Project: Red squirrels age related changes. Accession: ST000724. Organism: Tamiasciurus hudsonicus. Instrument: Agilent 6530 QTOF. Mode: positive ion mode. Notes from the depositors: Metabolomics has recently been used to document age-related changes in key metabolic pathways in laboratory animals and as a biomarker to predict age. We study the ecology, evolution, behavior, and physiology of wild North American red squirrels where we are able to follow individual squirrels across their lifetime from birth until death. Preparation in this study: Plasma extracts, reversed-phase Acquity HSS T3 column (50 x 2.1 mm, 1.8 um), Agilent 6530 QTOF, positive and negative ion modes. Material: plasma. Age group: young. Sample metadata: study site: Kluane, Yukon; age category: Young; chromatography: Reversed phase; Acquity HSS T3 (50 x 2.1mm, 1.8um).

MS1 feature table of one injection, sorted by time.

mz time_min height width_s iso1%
193.064 12.61 3.6e3 5 24
181.121 12.61 3.3e3 6 18
369.153 12.62 1.5e4 6 21
135.117 12.62 4.5e3 6 -
740.465 12.62 4.0e3 4 33
384.206 12.63 1.8e4 4 40
381.728 12.63 1.3e4 4 38
373.214 12.63 1.1e4 4 40
362.224 12.63 9.1e3 4 41
745.419 12.63 4.4e3 4 36
370.737 12.63 4.3e3 5 -
143.962 12.65 4.5e3 4 -
225.113 12.67 5.0e3 11 14
501.262 12.67 4.2e3 13 53
445.749 12.68 4.5e3 5 52
265.061 12.69 1.7e4 5 14
243.079 12.69 1.5e4 5 12
448.228 12.69 6.3e3 4 48
445.752 12.70 4.5e3 5 52
283.205 12.71 3.2e3 5 -
200.164 12.73 3.2e3 7 19
184.990 12.74 4.0e3 19 -
824.485 12.77 3.6e3 4 46
412.747 12.78 1.0e4 4 36
829.439 12.78 8.2e3 3 37
421.260 12.78 7.9e3 5 36
423.206 12.78 4.9e3 4 -
457.201 12.79 6.5e3 5 39
491.228 12.79 6.1e3 5 34
315.196 12.79 4.9e3 5 32
531.222 12.79 3.9e3 6 32
175.112 12.85 5.9e3 5 18
477.248 12.87 4.2e3 5 36
209.081 12.90 7.3e3 4 -
155.071 12.90 4.3e3 5 14
143.960 12.91 4.8e3 23 -
184.993 12.94 4.1e3 8 -
520.793 12.96 5.0e3 10 51
523.275 12.97 8.1e3 12 52
184.989 12.98 4.1e3 3 -
